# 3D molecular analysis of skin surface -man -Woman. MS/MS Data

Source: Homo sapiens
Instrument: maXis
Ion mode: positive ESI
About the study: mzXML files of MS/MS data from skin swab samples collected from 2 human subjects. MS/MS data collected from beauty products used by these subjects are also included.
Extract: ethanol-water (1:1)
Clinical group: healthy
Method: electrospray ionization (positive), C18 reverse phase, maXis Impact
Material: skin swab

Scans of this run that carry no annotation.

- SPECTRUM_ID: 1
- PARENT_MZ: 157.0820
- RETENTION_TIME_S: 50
m/e | rel_int
157.083 | 10000
111.079 | 3872
117.089 | 3005
121.086 | 2659
151.055 | 2600
110.071 | 2544
130.964 | 2023
127.114 | 1849
136.993 | 1676
146.957 | 1676

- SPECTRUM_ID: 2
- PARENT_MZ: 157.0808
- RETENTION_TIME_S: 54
m/e | rel_int
157.083 | 10000
139.074 | 3262
123.045 | 2406
97.967 | 2354
113.964 | 2354
128.945 | 2354
116.973 | 2032
108.057 | 1925
127.129 | 1818
117.109 | 1123
130.994 | 963

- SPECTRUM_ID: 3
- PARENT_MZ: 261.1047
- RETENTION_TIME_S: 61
m/e | rel_int
105.033 | 10000
147.065 | 9047
227.170 | 9047
151.001 | 8811
179.063 | 8574
112.991 | 7621
259.120 | 5953
252.059 | 1428

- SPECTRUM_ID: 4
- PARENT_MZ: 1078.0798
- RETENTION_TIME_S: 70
m/e | rel_int
157.085 | 10000
755.703 | 2217
944.011 | 1934
156.841 | 1887
152.028 | 1792
373.253 | 1746
782.545 | 1746
818.698 | 1698
904.764 | 1510
551.399 | 1368
789.140 | 1321
959.639 | 1321
861.775 | 1273
906.609 | 1132
164.878 | 1085
916.120 | 1038
715.831 | 849
482.314 | 283

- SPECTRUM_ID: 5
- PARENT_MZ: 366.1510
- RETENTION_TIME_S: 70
m/e | rel_int
277.124 | 10000
364.199 | 10000
221.068 | 9735
364.074 | 7631
323.115 | 5265
288.777 | 3422

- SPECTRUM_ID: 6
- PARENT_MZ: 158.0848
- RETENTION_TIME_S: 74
m/e | rel_int
125.093 | 10000
152.898 | 8906
107.873 | 8547
158.085 | 8180
142.064 | 8000
98.127 | 7816
141.088 | 7816
141.957 | 7453
97.970 | 6000

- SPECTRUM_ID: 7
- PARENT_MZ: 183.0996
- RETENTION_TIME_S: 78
m/e | rel_int
141.957 | 10000
183.097 | 8086
97.967 | 7666
156.143 | 5151
142.960 | 4492
141.876 | 3892
114.957 | 3474
141.019 | 2935
146.942 | 2815
84.025 | 2754
109.077 | 2695
160.973 | 2695
173.197 | 2695
111.097 | 2634
136.127 | 2634
118.940 | 2515
170.096 | 2395
140.958 | 2096
159.966 | 1917
163.939 | 1917
181.078 | 1857
156.097 | 1797

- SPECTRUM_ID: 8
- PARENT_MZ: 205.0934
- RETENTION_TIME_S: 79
m/e | rel_int
188.069 | 10000
205.095 | 4297
146.062 | 3853
117.052 | 3555
118.067 | 3555
142.061 | 3333
103.031 | 3110
188.154 | 3110
203.047 | 3110
185.095 | 3037
189.068 | 2964
143.074 | 2815
161.051 | 2815
203.080 | 2742
144.080 | 2000
116.032 | 1260
190.076 | 1111

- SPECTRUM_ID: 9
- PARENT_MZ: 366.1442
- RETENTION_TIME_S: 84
m/e | rel_int
322.367 | 10000
343.427 | 9003
206.093 | 8000
290.210 | 8000
188.920 | 7600
363.251 | 7403
126.867 | 7200
292.901 | 7200
285.106 | 7003
250.948 | 6400
305.251 | 5600
364.249 | 4400

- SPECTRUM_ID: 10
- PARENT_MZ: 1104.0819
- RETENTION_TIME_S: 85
m/e | rel_int
183.095 | 10000
625.748 | 4709
573.880 | 3115
1086.993 | 2463
420.358 | 2319
904.955 | 2102
935.761 | 2029
717.856 | 1957
823.683 | 1160
824.300 | 1160
333.148 | 1087
829.325 | 1087
371.882 | 435

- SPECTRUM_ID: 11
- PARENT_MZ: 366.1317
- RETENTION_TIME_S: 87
m/e | rel_int
325.872 | 10000
243.098 | 9024
255.054 | 8235
286.145 | 7648
325.118 | 7648
132.156 | 7061
234.747 | 6864
265.178 | 6864
339.947 | 6864
164.914 | 6667
186.958 | 6475
286.014 | 6277
366.136 | 6277
286.280 | 5491
327.952 | 4315

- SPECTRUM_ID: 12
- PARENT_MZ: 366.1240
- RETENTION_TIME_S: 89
m/e | rel_int
295.154 | 10000
194.925 | 8910
286.997 | 8547
239.094 | 8365
347.185 | 8365
333.773 | 8183
341.236 | 7456
281.094 | 7275
251.216 | 7093
266.096 | 7093
339.958 | 5821
266.964 | 5636
253.071 | 5273
239.753 | 5091

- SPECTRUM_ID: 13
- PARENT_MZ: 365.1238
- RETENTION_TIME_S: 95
m/e | rel_int
298.917 | 10000
362.117 | 9356
228.760 | 8872
248.237 | 8228
360.075 | 7585
225.108 | 7419
183.098 | 6775
239.248 | 6612
250.781 | 5647
210.182 | 5000
321.146 | 2258
183.787 | 1775

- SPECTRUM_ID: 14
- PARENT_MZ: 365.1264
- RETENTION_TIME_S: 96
m/e | rel_int
244.103 | 10000
238.980 | 7496
243.087 | 7496
106.922 | 7116
333.152 | 6924
344.860 | 6346
195.119 | 6153
354.762 | 6153
197.031 | 5382
275.024 | 5190
184.100 | 4229
207.068 | 4229
154.836 | 3269

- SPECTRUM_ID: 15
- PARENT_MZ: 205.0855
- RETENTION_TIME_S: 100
m/e | rel_int
118.063 | 10000
188.071 | 9351
146.060 | 7314
189.075 | 7222
175.805 | 4629
132.080 | 3796
117.066 | 3704
130.066 | 3333
144.889 | 3240
164.117 | 3240
186.803 | 3240

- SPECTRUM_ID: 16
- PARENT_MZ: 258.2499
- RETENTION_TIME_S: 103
m/e | rel_int
157.043 | 10000
171.145 | 9178
258.252 | 9017
217.931 | 8033
143.107 | 7378
256.280 | 7211
177.162 | 6883
103.072 | 6722
219.942 | 6556
115.074 | 6067
225.111 | 6067
173.155 | 5572
204.106 | 5245
224.106 | 3770

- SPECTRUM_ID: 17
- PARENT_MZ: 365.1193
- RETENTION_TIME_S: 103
m/e | rel_int
145.974 | 10000
115.033 | 9781
139.051 | 9569
250.063 | 9569
178.074 | 8931
328.183 | 8719
294.826 | 8081
342.168 | 7656
244.832 | 7231
245.034 | 7231
176.937 | 7019
363.169 | 7019
363.270 | 7019
190.837 | 6381
239.865 | 6381
245.118 | 6381
166.983 | 6169
232.788 | 5319
325.880 | 5319
337.036 | 5319
254.730 | 4041
230.761 | 3616

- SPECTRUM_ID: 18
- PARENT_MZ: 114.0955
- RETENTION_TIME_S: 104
m/e | rel_int
114.089 | 10000
113.069 | 6641
113.960 | 5703
114.053 | 4453
113.097 | 3750
113.930 | 3516
114.115 | 1328

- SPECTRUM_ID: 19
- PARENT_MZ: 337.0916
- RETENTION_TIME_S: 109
m/e | rel_int
335.120 | 10000
284.042 | 9571
316.310 | 9571
335.233 | 9360
224.112 | 9149
208.885 | 8938
307.680 | 8938
307.917 | 8509
302.995 | 8298
172.959 | 7869
273.086 | 7447
166.005 | 7018
130.998 | 5531
167.913 | 3618

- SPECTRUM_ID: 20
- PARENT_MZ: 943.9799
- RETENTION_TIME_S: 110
m/e | rel_int
943.992 | 10000
763.019 | 4048
781.938 | 3491
586.474 | 3413
791.070 | 3015
357.775 | 2856
732.693 | 2856
277.140 | 2778
716.902 | 2778
726.269 | 2698
724.859 | 2620
742.721 | 2620
746.936 | 2063
807.501 | 1984
849.299 | 1904
435.518 | 1825
458.931 | 1746
807.987 | 1746
459.899 | 476
724.146 | 476

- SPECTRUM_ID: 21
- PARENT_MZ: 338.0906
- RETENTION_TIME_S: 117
m/e | rel_int
128.049 | 10000
250.989 | 8825
282.283 | 8040
255.044 | 7062
215.005 | 6864
253.144 | 6864
311.009 | 6277
314.006 | 6277
289.254 | 5099
295.079 | 4904
309.900 | 4706
334.931 | 3726
245.071 | 3138
193.186 | 1177

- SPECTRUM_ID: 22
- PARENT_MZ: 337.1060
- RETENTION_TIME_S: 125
m/e | rel_int
337.107 | 10000
282.129 | 3535
335.168 | 3535
335.211 | 3188
97.065 | 3103
335.142 | 2844

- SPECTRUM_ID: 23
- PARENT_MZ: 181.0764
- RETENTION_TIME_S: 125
m/e | rel_int
141.957 | 10000
171.981 | 10000
156.143 | 8416
161.945 | 8416
97.970 | 6352
127.071 | 6192
160.946 | 6032
179.138 | 5717
139.963 | 5397
115.991 | 5082
159.972 | 5082

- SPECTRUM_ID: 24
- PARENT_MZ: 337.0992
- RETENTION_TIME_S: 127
m/e | rel_int
288.163 | 10000
277.771 | 7936
178.902 | 6985
319.313 | 6510
305.095 | 6348
212.004 | 6191
294.201 | 5716
335.237 | 5716
278.923 | 5559
307.007 | 5559
289.360 | 5397
128.025 | 5240
240.738 | 5240
291.069 | 5240
313.165 | 4922
333.378 | 4762
256.943 | 3968
288.978 | 2223
270.053 | 1587

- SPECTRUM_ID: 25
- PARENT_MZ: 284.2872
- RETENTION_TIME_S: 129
m/e | rel_int
154.137 | 10000
225.061 | 9076
119.001 | 8330
272.847 | 7960
171.140 | 7776
155.173 | 6851
262.947 | 6851
265.250 | 6851
197.085 | 6297
254.908 | 5554
268.110 | 5185
260.028 | 3888

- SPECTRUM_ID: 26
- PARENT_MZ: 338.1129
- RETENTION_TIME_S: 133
m/e | rel_int
338.113 | 10000
299.034 | 7062
227.122 | 4931
299.306 | 3600
320.900 | 3065

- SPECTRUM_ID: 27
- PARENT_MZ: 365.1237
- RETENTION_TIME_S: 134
m/e | rel_int
282.922 | 10000
137.098 | 7757
297.117 | 7757
307.108 | 7412
215.061 | 6554
303.154 | 6554
203.093 | 5861
336.846 | 5517
95.064 | 5172
307.987 | 4655
221.015 | 4139
146.959 | 2586
237.031 | 2242
193.023 | 1379

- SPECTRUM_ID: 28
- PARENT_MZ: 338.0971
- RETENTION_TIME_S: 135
m/e | rel_int
224.058 | 10000
234.010 | 9090
191.900 | 8862
263.011 | 8185
165.162 | 6820
224.103 | 6820
239.036 | 6820
295.065 | 6138

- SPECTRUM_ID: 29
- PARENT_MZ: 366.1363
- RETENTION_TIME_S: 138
m/e | rel_int
366.138 | 10000
235.941 | 6118
303.089 | 5880
304.205 | 5648
318.857 | 4352
307.264 | 3763
323.226 | 3294
230.833 | 2470
234.872 | 1059

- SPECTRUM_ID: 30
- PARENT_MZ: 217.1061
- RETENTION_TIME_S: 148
m/e | rel_int
117.143 | 10000
98.977 | 7643
215.092 | 7254

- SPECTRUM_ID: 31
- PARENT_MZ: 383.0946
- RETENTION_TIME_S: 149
m/e | rel_int
383.099 | 10000
341.954 | 4690
217.103 | 4336
343.122 | 4336
183.006 | 4248
357.847 | 3894
318.843 | 3716
225.111 | 2566
227.056 | 2478
369.116 | 2478
313.209 | 2212

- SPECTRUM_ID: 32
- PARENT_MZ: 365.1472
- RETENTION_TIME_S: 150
m/e | rel_int
282.802 | 10000
266.174 | 9827
274.005 | 9324
320.747 | 8813
325.244 | 8813
281.094 | 8302
317.005 | 8302
210.260 | 7795
312.088 | 7457
212.027 | 7119
280.187 | 7119
313.034 | 7119
343.952 | 7119
167.066 | 6950
237.065 | 6950
170.952 | 6439
201.050 | 6439
361.259 | 6439
249.110 | 6270
343.982 | 6101
349.429 | 6101
274.965 | 5932

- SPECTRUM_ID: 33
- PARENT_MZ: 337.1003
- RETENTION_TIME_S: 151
m/e | rel_int
337.104 | 10000
241.987 | 3835
303.117 | 3152
278.332 | 2944
319.996 | 2739
313.204 | 2261
230.876 | 1986
245.006 | 1713
238.065 | 1644
335.165 | 1165

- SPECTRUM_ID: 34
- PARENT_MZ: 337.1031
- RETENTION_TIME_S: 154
m/e | rel_int
337.100 | 10000
166.007 | 3306
287.038 | 2330
113.012 | 2288
206.064 | 2161
315.207 | 2161
112.024 | 2119
135.050 | 1949
281.902 | 1949
111.115 | 1907
335.164 | 1907
224.097 | 1737
225.129 | 1737
209.781 | 1526
242.935 | 1271
304.375 | 1229
119.086 | 635

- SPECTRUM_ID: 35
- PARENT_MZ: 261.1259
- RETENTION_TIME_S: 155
m/e | rel_int
261.129 | 10000
244.109 | 2322
230.062 | 2173
258.258 | 1835
259.142 | 1573
198.969 | 1498
250.894 | 1461
259.116 | 1385
165.088 | 1349
145.025 | 1311
219.924 | 1311
205.120 | 1236
198.128 | 1049
258.802 | 861
179.063 | 562

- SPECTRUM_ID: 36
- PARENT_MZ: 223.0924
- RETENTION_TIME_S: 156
m/e | rel_int
223.092 | 10000
202.965 | 9536
163.918 | 9067
135.052 | 8374

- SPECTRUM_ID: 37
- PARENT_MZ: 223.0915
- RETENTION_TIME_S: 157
m/e | rel_int
223.095 | 10000
209.078 | 3501
192.860 | 3049
221.078 | 2949
141.959 | 2849
129.825 | 2800
138.968 | 2300
140.033 | 2300
97.991 | 2250
113.092 | 2250
207.174 | 1949
133.974 | 1851
165.116 | 1801
160.996 | 1750
201.886 | 1750
205.128 | 1450
101.951 | 1350
172.106 | 1200
180.122 | 1100

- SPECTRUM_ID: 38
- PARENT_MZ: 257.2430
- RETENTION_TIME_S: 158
m/e | rel_int
257.245 | 10000
255.154 | 3706
144.087 | 3411
111.078 | 3352
241.151 | 3118
239.154 | 2942
253.825 | 2942
145.133 | 2883
241.080 | 2883
163.068 | 2646
126.981 | 2471
240.145 | 2471
254.965 | 2412
212.140 | 2354
137.056 | 2118
255.073 | 1941
196.183 | 1824
212.999 | 1647
189.155 | 1059

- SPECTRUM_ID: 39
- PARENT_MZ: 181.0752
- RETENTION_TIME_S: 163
m/e | rel_int
141.958 | 10000
123.080 | 5298
165.088 | 4465
113.966 | 3333
159.970 | 3035
120.061 | 2917
155.106 | 2856
95.087 | 2620
124.037 | 2620
97.968 | 2380
137.093 | 2380
140.963 | 2202
157.972 | 2202
161.077 | 2202
110.038 | 2084
139.960 | 2084
165.019 | 1846
101.953 | 774
123.047 | 595

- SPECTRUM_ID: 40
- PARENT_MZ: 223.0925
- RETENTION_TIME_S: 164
m/e | rel_int
223.095 | 10000
137.100 | 5200
211.069 | 5098
179.096 | 4900
111.044 | 4299
220.078 | 4299
141.958 | 3799
139.011 | 3301
182.946 | 3301
139.112 | 3000
221.074 | 2800
143.966 | 2400
137.996 | 2200
139.161 | 2100
151.072 | 1300
158.899 | 600

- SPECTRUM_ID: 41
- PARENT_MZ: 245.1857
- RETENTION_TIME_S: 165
m/e | rel_int
243.183 | 10000
215.145 | 9536
135.052 | 7231
151.107 | 7231
243.118 | 7075
127.069 | 6924
158.097 | 6768
197.125 | 6001
226.050 | 6001
137.098 | 5386
209.113 | 4922
187.097 | 4460
233.058 | 4307
209.018 | 3845
243.279 | 2615

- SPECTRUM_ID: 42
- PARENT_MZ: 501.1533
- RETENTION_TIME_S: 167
m/e | rel_int
261.078 | 10000
172.130 | 8726
299.144 | 8003
435.173 | 7817
286.132 | 7638
198.080 | 7452
223.091 | 7452
317.118 | 7452
321.129 | 7273
456.151 | 7273
260.072 | 7094
282.093 | 7094
393.075 | 7094
265.146 | 6908
328.092 | 6908
343.896 | 6725
473.105 | 6725
405.026 | 6546
266.106 | 6364
213.072 | 6181
400.194 | 6181
257.124 | 5999

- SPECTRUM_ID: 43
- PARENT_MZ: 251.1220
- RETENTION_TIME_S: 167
m/e | rel_int
251.125 | 10000
235.147 | 4597
117.998 | 3792
167.145 | 3547
213.005 | 3064
233.076 | 3064
146.089 | 2903
209.098 | 2903
231.123 | 2903
232.062 | 2903
129.071 | 2822
157.098 | 2742
244.140 | 2661
233.149 | 2581
249.176 | 2419
141.046 | 2178

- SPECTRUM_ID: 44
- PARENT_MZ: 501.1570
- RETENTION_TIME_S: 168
m/e | rel_int
501.159 | 10000
254.060 | 1367
453.113 | 1295
280.324 | 1271
156.005 | 1199
227.101 | 1103
325.140 | 1079
300.144 | 1055
325.100 | 1055
499.148 | 1055
255.067 | 1031
455.119 | 1007
481.188 | 1007
367.131 | 983
459.102 | 983
283.157 | 959
418.117 | 959
182.091 | 911
251.125 | 887
281.138 | 887
338.104 | 887
405.083 | 887

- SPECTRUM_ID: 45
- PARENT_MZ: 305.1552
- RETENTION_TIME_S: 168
m/e | rel_int
305.155 | 10000
83.875 | 3542
137.079 | 2761
259.066 | 2500
303.092 | 2396
160.976 | 2291
137.144 | 2188
202.866 | 2135
137.059 | 2084
195.092 | 2031
285.022 | 1927
123.047 | 1823
192.977 | 1823
282.013 | 1823
285.157 | 1823
303.134 | 1823
89.059 | 1771
257.074 | 1771
244.987 | 729

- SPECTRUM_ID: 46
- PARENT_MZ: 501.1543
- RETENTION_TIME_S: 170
m/e | rel_int
501.155 | 10000
217.103 | 1459
422.806 | 1432
283.143 | 1300
181.051 | 1220
137.063 | 1167
123.113 | 1114
440.788 | 1114
184.071 | 1008
331.081 | 1008
283.100 | 849
483.128 | 849
272.104 | 822
388.927 | 769
137.028 | 743
253.046 | 743
494.083 | 743
499.210 | 716
153.862 | 690
495.189 | 663
307.170 | 637
288.291 | 424

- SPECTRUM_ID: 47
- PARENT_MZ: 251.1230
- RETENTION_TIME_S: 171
m/e | rel_int
251.127 | 10000
144.059 | 2155
171.048 | 1870
161.069 | 1788
106.881 | 1666
234.951 | 1626
74.964 | 1504
193.001 | 1382
192.101 | 1342
233.121 | 975
249.104 | 772

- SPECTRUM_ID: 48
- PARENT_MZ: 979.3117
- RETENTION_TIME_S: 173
m/e | rel_int
501.158 | 10000
367.963 | 3384
471.121 | 3308
117.907 | 3232
498.131 | 3157
393.139 | 3083
242.049 | 3008
371.092 | 2856
503.190 | 2856
537.177 | 2708
502.159 | 2632
255.248 | 2482
477.019 | 2482
550.181 | 2482
708.386 | 2406
844.244 | 2406
475.182 | 2180
739.211 | 2180
473.180 | 2106
653.142 | 2030
866.451 | 2030
690.175 | 1880

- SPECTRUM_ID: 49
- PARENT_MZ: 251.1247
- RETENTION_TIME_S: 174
m/e | rel_int
251.126 | 10000
187.116 | 2350
186.898 | 2264
172.101 | 2051
115.959 | 1923
234.967 | 1880
249.145 | 1709
232.096 | 1666
173.077 | 1581
123.078 | 1282

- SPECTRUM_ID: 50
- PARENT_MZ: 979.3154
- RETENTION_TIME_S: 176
m/e | rel_int
501.157 | 10000
502.162 | 3152
235.031 | 2610
738.220 | 2413
503.158 | 2365
899.265 | 2217
207.071 | 2118
442.181 | 2118
977.752 | 2118
678.636 | 2069
405.079 | 2020
738.420 | 1921
737.728 | 1871
185.931 | 1823
415.756 | 1823
504.221 | 1823
603.226 | 1823
319.021 | 1626
479.203 | 1576
789.772 | 1576
976.284 | 1576
321.118 | 1527

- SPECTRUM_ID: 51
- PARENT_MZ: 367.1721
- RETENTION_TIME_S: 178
m/e | rel_int
365.137 | 10000
365.196 | 3391
210.095 | 2391
272.009 | 2174
175.091 | 2043
139.072 | 1957
223.999 | 1957
177.111 | 1913
132.044 | 1740
275.034 | 1740
305.265 | 1740
182.086 | 1696
352.150 | 1696
285.220 | 1609
346.140 | 1609
351.359 | 1522
281.071 | 1478
254.917 | 1434
348.139 | 1392
333.130 | 1348
282.083 | 1130
323.219 | 870

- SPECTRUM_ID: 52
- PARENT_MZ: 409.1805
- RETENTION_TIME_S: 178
m/e | rel_int
409.177 | 10000
123.972 | 3975
121.037 | 3311
151.036 | 3311
224.055 | 3245
389.186 | 2981
368.237 | 2915
278.165 | 2847
249.151 | 2781
407.193 | 2781
132.953 | 2715
162.074 | 2583
254.927 | 2583
314.218 | 2318
351.832 | 2318
394.133 | 2252
227.170 | 2185
391.069 | 2185
278.002 | 2053
260.159 | 1920
349.175 | 1788
279.132 | 1655

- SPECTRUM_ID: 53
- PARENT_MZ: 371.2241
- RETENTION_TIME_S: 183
m/e | rel_int
133.090 | 10000
239.153 | 5391
250.069 | 5220
148.074 | 4871
362.227 | 4609
121.101 | 4260
195.117 | 3826
239.116 | 3826
312.207 | 3740
365.199 | 3391
369.186 | 3391
146.106 | 3303
211.112 | 3303
137.063 | 3218
229.046 | 3130
283.167 | 2957
369.221 | 2869
221.139 | 2695
352.322 | 2695
315.157 | 2435
351.135 | 2347
205.026 | 2087

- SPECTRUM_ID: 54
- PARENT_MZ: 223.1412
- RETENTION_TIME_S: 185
m/e | rel_int
137.133 | 10000
147.118 | 8845
221.115 | 8845
159.975 | 8464
221.041 | 8464
195.061 | 8077
149.097 | 7691
209.078 | 7500
178.040 | 7309
182.054 | 6923
100.123 | 6732
217.079 | 3461
181.190 | 3271
179.048 | 2308

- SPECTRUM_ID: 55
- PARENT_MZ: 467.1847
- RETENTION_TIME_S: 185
m/e | rel_int
467.186 | 10000
153.132 | 2328
167.034 | 2241
221.121 | 2241
369.143 | 2198
303.088 | 2112
206.079 | 2026
295.079 | 1982
339.202 | 1940
342.145 | 1853
283.167 | 1768
267.148 | 1724
200.071 | 1681
211.080 | 1681
282.150 | 1681
127.073 | 1638
128.965 | 1594
137.058 | 1552
251.090 | 1552
284.166 | 1552
295.048 | 1552
348.035 | 1552

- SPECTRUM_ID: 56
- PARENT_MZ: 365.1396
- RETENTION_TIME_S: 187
m/e | rel_int
365.135 | 10000
362.204 | 1459
144.188 | 1317
223.094 | 1200
233.176 | 1177
248.115 | 1059
291.133 | 1059
332.121 | 1035
253.103 | 1012
102.963 | 988
212.894 | 965
286.122 | 965
349.173 | 965
363.198 | 941
234.116 | 870
241.059 | 870
322.057 | 870
247.060 | 847
329.200 | 847
350.203 | 847
309.144 | 823
343.048 | 823

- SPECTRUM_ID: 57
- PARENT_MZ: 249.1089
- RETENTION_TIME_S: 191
m/e | rel_int
249.111 | 10000
203.074 | 3257
146.070 | 3140
157.075 | 3081
127.078 | 2908
232.129 | 2908
102.894 | 2849
187.075 | 2849
167.114 | 2559
135.055 | 2500
174.068 | 2500
211.098 | 2441
192.095 | 2384
237.147 | 2384
196.113 | 2325
204.075 | 2325
137.058 | 2267
231.117 | 2267
216.142 | 2209
166.061 | 1976
129.065 | 1919
233.076 | 1802

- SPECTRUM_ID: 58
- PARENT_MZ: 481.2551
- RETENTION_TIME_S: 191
m/e | rel_int
137.062 | 10000
461.566 | 6493
253.135 | 6383
240.124 | 5959
297.117 | 5852
301.017 | 5852
173.121 | 5640
285.123 | 5640
95.087 | 5534
343.107 | 5534
92.099 | 5212
195.039 | 5000
279.102 | 5000
478.239 | 5000
121.095 | 4894
223.070 | 4894
117.866 | 4788
181.047 | 4788
272.962 | 4788
315.055 | 4681
327.138 | 4681
254.136 | 4469

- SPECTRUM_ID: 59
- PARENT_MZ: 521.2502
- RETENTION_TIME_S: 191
m/e | rel_int
521.254 | 10000
503.299 | 4106
267.160 | 3474
237.117 | 2842
513.110 | 2737
519.165 | 2421
203.027 | 2368
221.107 | 2368
467.404 | 2263
281.132 | 2211
381.182 | 2211
287.079 | 2106
220.814 | 2053
466.131 | 2053
337.102 | 2000
251.137 | 1947
326.152 | 1947
519.106 | 1947
356.064 | 1895
411.086 | 1895
433.328 | 1842
174.068 | 1790

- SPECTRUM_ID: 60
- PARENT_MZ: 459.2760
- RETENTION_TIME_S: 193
m/e | rel_int
459.274 | 10000
221.135 | 5029
133.092 | 4968
445.178 | 3665
282.102 | 3230
110.996 | 2981
178.117 | 2920
184.052 | 2920
301.106 | 2920
348.087 | 2920
255.060 | 2856
177.112 | 2795
229.227 | 2795
235.095 | 2671
137.056 | 2546
195.028 | 2484
265.152 | 2484
277.124 | 2484
303.147 | 2484
387.151 | 2484
416.275 | 2361
341.067 | 2299
